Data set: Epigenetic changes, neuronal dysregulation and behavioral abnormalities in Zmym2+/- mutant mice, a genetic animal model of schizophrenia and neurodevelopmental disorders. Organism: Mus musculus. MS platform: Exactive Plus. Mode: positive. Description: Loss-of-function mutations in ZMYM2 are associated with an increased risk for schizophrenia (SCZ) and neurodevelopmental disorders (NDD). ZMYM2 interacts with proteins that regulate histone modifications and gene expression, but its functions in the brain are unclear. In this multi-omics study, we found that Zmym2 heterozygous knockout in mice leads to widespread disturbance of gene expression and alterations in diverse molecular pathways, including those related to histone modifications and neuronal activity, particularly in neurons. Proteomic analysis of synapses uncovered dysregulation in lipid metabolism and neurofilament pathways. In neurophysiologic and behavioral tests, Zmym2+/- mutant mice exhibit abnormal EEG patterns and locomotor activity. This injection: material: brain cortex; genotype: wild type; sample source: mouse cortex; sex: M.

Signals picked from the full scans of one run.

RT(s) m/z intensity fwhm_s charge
357 360.300 7.6e5 3 -
358 457.284 8.6e5 5 -
358 359.316 7.0e8 3 1
358 341.305 2.8e8 3 1
358 376.342 2.5e8 3 1
358 381.297 2.3e8 5 1
358 739.606 8.1e7 5 1
358 267.268 2.3e7 3 1
358 390.358 2.0e7 6 1
358 285.279 7.9e6 3 1
358 397.272 6.6e6 7 1
358 249.258 3.8e6 3 1
358 299.295 2.4e6 3 1
358 368.425 2.0e6 3 1
358 742.641 1.6e6 3 1
358 466.275 1.6e6 8 1
358 801.577 1.1e6 3 1
358 443.269 9.3e5 5 -
359 392.364 8.3e5 6 -
359 449.285 1.3e6 6 -
359 742.613 1.3e6 5 -
359 818.567 7.6e5 3 1
360 381.277 7.6e5 4 -
363 594.381 2.9e6 8 1
368 391.285 9.6e6 4 1
368 422.327 1.4e6 3 1
368 413.267 3.6e6 4 1
373 353.267 1.3e6 33 1
374 371.316 3.9e6 4 1
374 393.298 1.3e6 3 1
386 365.303 1.2e6 4 1
391 449.155 9.2e5 83 -
396 338.342 3.1e7 3 1
396 360.324 1.0e7 3 1
396 369.384 3.9e6 4 1
399 409.329 1.4e7 3 1
399 387.347 4.8e6 3 1
399 404.374 2.9e6 3 1
399 369.337 1.5e6 4 1
399 622.445 1.4e7 3 1
399 425.303 9.3e5 4 1
399 827.638 8.5e5 4 1
399 418.389 7.9e5 3 1
399 644.427 9.6e5 3 1
402 421.322 1.4e6 11 -
403 419.316 3.0e7 12 1
405 859.607 1.3e6 8 1
405 654.381 9.2e5 12 1
405 441.298 1.4e7 12 1
405 450.358 5.2e6 12 1
405 457.272 1.4e6 12 -
405 477.369 1.3e6 11 -
415 439.355 1.3e6 3 1
416 512.505 7.7e5 3 1
421 433.332 9.6e5 13 1
428 359.316 1.1e6 1 -
439 437.361 2.1e6 3 1
443 447.347 1.6e6 5 1
443 469.329 9.3e5 4 1
451 369.352 7.8e7 5 1
451 409.344 2.7e6 4 1
456 531.409 4.2e6 4 1
458 564.430 2.2e6 3 1
458 569.386 7.8e5 5 1
461 236.072 1.2e7 55 1
462 884.545 1.4e6 3 1
473 441.298 1.5e6 44 -
477 465.392 1.3e6 4 1
479 657.236 7.8e5 4 1
480 568.567 9.1e5 4 1
485 880.514 2.2e6 4 1
486 778.539 8.1e5 4 1
489 754.539 8.6e5 4 1
496 804.554 3.0e6 7 1
496 762.507 1.1e6 6 1
499 706.539 7.5e7 3 1
499 728.520 9.4e6 3 1
499 780.554 6.4e6 6 1
499 813.498 2.1e6 3 1
499 900.556 1.5e6 4 1
499 738.507 1.3e6 4 1
499 802.536 9.4e5 6 1
499 796.508 9.0e5 3 1
499 536.166 8.0e5 4 1
499 773.946 2.6e6 4 2
499 366.140 1.1e6 3 1
500 550.629 1.2e6 4 1
500 878.570 5.8e6 4 1
500 836.523 3.2e6 3 1
501 703.576 1.7e7 3 1
501 725.557 4.0e6 3 1
501 808.513 2.0e6 4 1
502 599.504 3.9e6 4 1
502 859.535 2.2e6 3 1
502 547.400 8.0e5 4 1
503 876.560 6.1e6 4 1
503 881.516 2.1e6 3 1
503 903.497 7.9e5 4 1
504 854.570 9.1e6 3 1
504 830.570 3.9e6 7 1
504 812.523 2.2e6 3 1
504 725.518 2.4e6 3 1
505 788.521 1.5e6 4 1
505 748.571 1.1e6 4 1
506 756.551 2.6e6 9 1
508 822.524 1.1e6 4 -
508 770.510 8.8e5 6 1
509 732.554 1.5e8 7 1
509 754.536 1.7e7 6 1
509 839.513 3.2e6 5 1
509 755.037 8.1e5 3 1
509 690.508 7.8e5 4 1
510 596.598 2.5e6 3 1
510 538.520 2.0e6 4 1
510 808.567 1.3e6 4 -
510 728.604 9.7e5 3 -
510 834.528 4.0e6 5 1
510 560.502 2.3e6 3 1
510 740.546 9.8e5 3 1
510 520.509 8.8e5 4 1
511 625.519 3.4e6 4 1
511 907.531 2.0e6 3 1
511 729.591 5.1e7 4 1
511 751.572 9.4e6 3 1
511 902.576 6.0e6 4 1
511 885.548 4.0e6 4 1
512 884.544 4.0e6 4 -
512 732.607 7.9e5 4 -
513 791.544 7.8e5 2 2
513 742.535 1.9e6 2 1
514 720.554 2.5e7 3 1
514 913.529 1.9e6 3 1
514 766.580 5.2e6 3 1
514 810.525 9.3e5 4 1
514 828.551 2.2e7 5 1
514 856.585 1.4e6 4 1
514 844.524 1.2e6 6 1
514 829.050 1.1e6 3 -
514 744.599 5.2e6 3 1
514 808.492 7.9e5 5 1
515 726.587 1.7e6 3 1
515 806.570 5.6e8 4 1
515 764.523 1.3e8 3 1
515 786.504 8.7e6 4 -
515 864.621 8.4e5 5 1
516 787.508 4.3e6 5 1
516 717.590 1.9e6 3 1
516 532.440 9.1e5 3 1
517 758.570 1.4e8 3 1
518 780.552 6.9e6 3 1
518 716.523 3.1e6 3 1
519 786.580 2.9e6 4 1
519 783.513 1.9e6 3 -
519 410.762 7.9e5 4 -
520 782.570 6.9e8 4 1
520 740.523 3.5e7 4 1
520 804.551 3.2e7 5 1
520 546.525 8.0e6 4 1
520 762.504 3.0e6 4 1
520 793.559 2.2e6 4 2
520 692.558 1.2e6 4 1
520 564.535 2.0e7 5 -
520 805.053 1.7e6 5 -
520 840.622 9.7e5 5 1
520 821.528 7.7e5 5 -
521 565.539 8.2e6 5 1
521 820.525 1.4e6 5 -
521 872.541 8.5e5 5 -
521 586.517 5.9e6 4 1
522 889.529 2.0e6 4 1
522 772.528 2.1e6 3 1
522 577.519 2.6e6 4 -
523 746.570 1.7e7 4 1
523 766.561 2.4e6 3 1
523 832.585 9.5e7 4 1
523 854.567 6.9e6 4 1
523 812.519 3.8e6 4 1
523 537.536 3.7e6 4 1
523 578.523 9.9e5 4 1
524 790.538 3.5e7 4 1
524 762.529 4.7e6 4 1
524 750.585 8.8e6 3 1
524 728.604 7.2e6 3 1
524 710.593 9.4e5 3 1
524 784.511 8.0e5 4 1
525 882.601 1.7e6 3 1
525 840.554 6.6e6 3 1
525 830.567 3.5e6 2 1
526 748.528 1.3e6 3 1
526 742.535 2.2e6 3 1
526 757.055 2.0e6 2 1
526 773.529 9.3e5 3 -
526 841.527 9.0e5 4 1
526 756.550 2.8e7 3 1
526 785.588 1.6e7 6 1
526 824.539 9.5e5 3 -
526 808.585 8.2e7 6 1
526 745.558 4.1e6 3 2
526 811.596 2.7e6 5 -
526 718.574 1.5e6 5 1
526 788.520 9.1e5 2 -
527 753.538 1.5e6 3 2
527 747.062 8.3e5 3 -
527 734.570 1.5e9 5 1
527 766.537 1.7e7 5 1
527 810.591 1.2e7 6 -
527 735.519 3.2e6 5 -
527 692.523 8.5e5 6 -
527 242.526 7.7e5 5 -
528 735.627 2.8e6 4 -
528 386.762 8.2e5 4 -
529 793.627 9.0e5 6 -
530 858.527 3.3e6 5 1
530 651.533 7.8e5 4 -
530 820.584 2.7e6 3 1
530 858.600 2.6e6 4 1
530 778.536 1.5e6 3 1
530 836.544 6.3e7 5 1
530 816.554 9.7e5 3 1
530 627.535 6.3e6 4 -
530 905.595 4.7e6 4 -
530 788.543 3.7e6 4 -
531 887.565 2.9e6 4 1
531 731.607 5.4e8 3 1
531 904.591 9.5e6 4 -
531 734.613 6.1e6 3 -
531 753.588 5.5e6 4 1
531 772.586 2.3e6 4 1
531 789.549 1.8e6 3 -
531 792.623 1.8e6 7 -
531 906.596 1.7e6 4 -
531 732.556 1.3e6 4 -
531 909.547 9.6e5 5 1
531 628.538 3.2e6 4 1
532 419.316 2.1e6 6 -
532 790.575 3.2e6 3 1
533 748.528 9.1e7 3 1
533 796.585 6.6e6 3 1
533 770.510 3.2e6 3 -
534 750.537 1.3e7 3 1
534 834.601 5.6e6 3 1
534 792.589 3.5e6 3 1
534 771.511 1.7e6 3 -
534 754.537 1.1e6 3 -
534 818.638 1.6e6 7 1
535 812.543 2.9e6 3 1
535 765.601 8.7e5 5 -
535 772.077 3.1e6 5 1
535 783.066 1.5e6 4 -
536 780.059 1.1e6 3 -
536 760.586 1.4e9 6 1
537 718.538 1.4e7 5 1
537 700.529 9.3e5 5 -
537 220.162 9.0e5 6 -
537 761.701 7.8e5 6 -
537 766.574 1.7e6 5 1
538 724.528 2.6e7 4 1
538 771.574 3.9e6 5 -
538 746.512 1.1e6 5 1
538 399.770 1.0e6 2 2
538 744.590 7.7e5 8 -
538 727.544 1.4e6 4 -
539 768.589 4.0e6 3 1
539 566.551 3.4e7 3 1
539 768.553 7.2e6 3 1
540 810.601 4.6e7 3 1
540 774.543 3.9e7 3 1
540 782.567 2.5e7 8 1
540 548.540 1.3e7 3 1
540 588.533 4.1e6 3 1
540 796.525 3.2e6 2 1
540 832.584 1.7e6 3 1
540 798.541 1.4e6 6 1
540 867.545 9.9e5 7 -
540 775.611 7.7e5 4 1
541 777.559 1.8e6 3 1
541 818.605 1.2e6 3 1
541 610.185 2.9e6 3 1
542 748.586 2.3e7 4 1
542 733.622 8.1e6 4 1
542 777.647 1.0e6 3 1
542 757.623 1.8e6 4 1
542 773.633 7.9e5 4 1
542 856.583 3.1e6 5 1
543 834.601 2.3e8 3 1
543 772.630 1.9e6 4 -
543 792.554 2.0e8 4 1
543 815.538 3.4e6 5 1
543 750.544 1.6e7 4 1
543 651.535 1.1e6 4 -
544 814.535 6.6e6 5 -
544 786.601 2.3e8 4 1
544 752.551 2.2e6 4 1
544 745.621 1.3e6 4 1
545 658.541 1.6e6 3 1
545 744.554 1.7e7 3 1
545 808.583 4.3e6 3 1
545 794.605 2.7e6 3 1
545 766.538 8.9e5 3 1
546 720.591 3.1e7 4 1
546 718.575 1.6e7 3 1
546 726.543 2.1e6 4 1
546 762.545 1.7e6 3 1
547 676.529 1.2e6 4 1
547 627.534 1.2e6 4 -
547 868.654 8.3e5 4 1
547 810.601 5.2e8 4 1
547 768.555 1.5e8 4 1
549 832.583 9.7e6 7 1
549 790.536 7.7e6 6 1
549 634.541 5.8e6 3 1
549 860.617 4.8e6 3 1
549 838.560 2.5e6 5 1
549 592.567 1.1e6 3 1
549 818.569 7.9e5 4 1
550 774.601 2.7e7 4 1
550 639.497 1.3e6 3 1
550 812.523 8.0e5 5 1
550 796.583 2.1e6 4 1
550 738.544 1.3e6 3 1
551 917.560 1.1e6 3 1
551 886.633 9.1e5 3 1
551 565.568 7.9e6 3 1
551 778.617 1.5e6 2 1
551 756.636 1.1e6 3 1
551 739.574 8.6e5 2 1
551 734.615 8.6e5 2 1
552 837.620 8.9e6 5 1
552 768.587 3.3e6 3 1
552 820.626 2.3e6 2 1
552 858.598 1.3e6 3 1
552 798.645 1.2e6 3 1
552 420.319 8.0e5 16 -
552 746.607 6.0e7 4 1
552 562.520 1.8e6 2 1
552 749.617 1.3e6 3 1
553 748.613 7.1e6 4 -
553 702.544 2.3e7 4 1
553 548.504 1.9e7 4 1
553 790.561 8.8e6 3 1
553 744.591 6.0e6 4 1
553 724.527 2.0e6 3 1
553 475.415 1.5e6 4 1
553 812.545 1.3e6 3 1
553 869.562 1.0e6 5 1
554 784.583 2.2e7 5 1
554 763.548 1.4e6 3 -
554 720.554 2.4e6 4 1
554 771.572 1.8e6 4 -
554 820.657 7.7e5 3 -
555 762.602 6.3e8 4 1
555 773.591 2.2e6 4 2
555 785.085 1.8e6 4 -
556 752.560 2.9e7 3 1
556 840.576 5.5e6 3 1
556 794.606 8.7e5 4 -
556 774.542 2.6e6 3 1
557 796.622 1.5e6 3 1
557 685.436 1.1e6 3 1
557 680.481 1.1e7 4 1
557 660.556 2.5e6 3 1
557 755.578 1.8e6 3 1
557 663.454 2.5e7 4 1
557 694.496 3.5e6 3 1
557 781.619 1.8e6 2 1
557 721.507 1.5e6 3 1
557 794.570 5.5e6 3 1
558 759.638 3.4e7 4 1
558 818.606 1.7e6 3 1
558 551.503 1.0e6 4 1
559 798.541 1.1e7 4 1
559 776.560 1.5e8 3 1
559 838.632 8.2e6 3 -
559 586.541 4.2e6 3 1
559 313.274 1.2e6 3 1
559 781.581 1.1e6 4 -
560 862.632 2.2e6 3 1
560 839.636 4.0e6 3 -
560 820.621 1.9e6 3 1
560 824.617 7.8e5 3 1
560 772.622 1.6e6 4 1
560 750.542 1.5e6 3 -
560 770.607 1.3e6 3 1
561 728.559 1.4e7 4 1
561 801.559 7.8e5 3 -
561 779.576 5.7e6 6 1
562 791.626 1.8e7 5 -
562 800.610 1.0e6 3 -
562 826.574 9.3e5 7 -
562 846.668 7.8e5 6 -
563 788.617 6.6e8 5 1
563 746.570 1.6e7 4 1
563 792.628 2.7e6 5 1
563 811.101 9.4e5 4 -
563 752.560 4.6e7 4 1
563 775.545 1.7e6 5 -
563 794.606 8.6e5 4 -
563 799.606 1.8e6 5 2
564 754.567 6.1e6 5 -
564 774.542 3.7e6 5 -
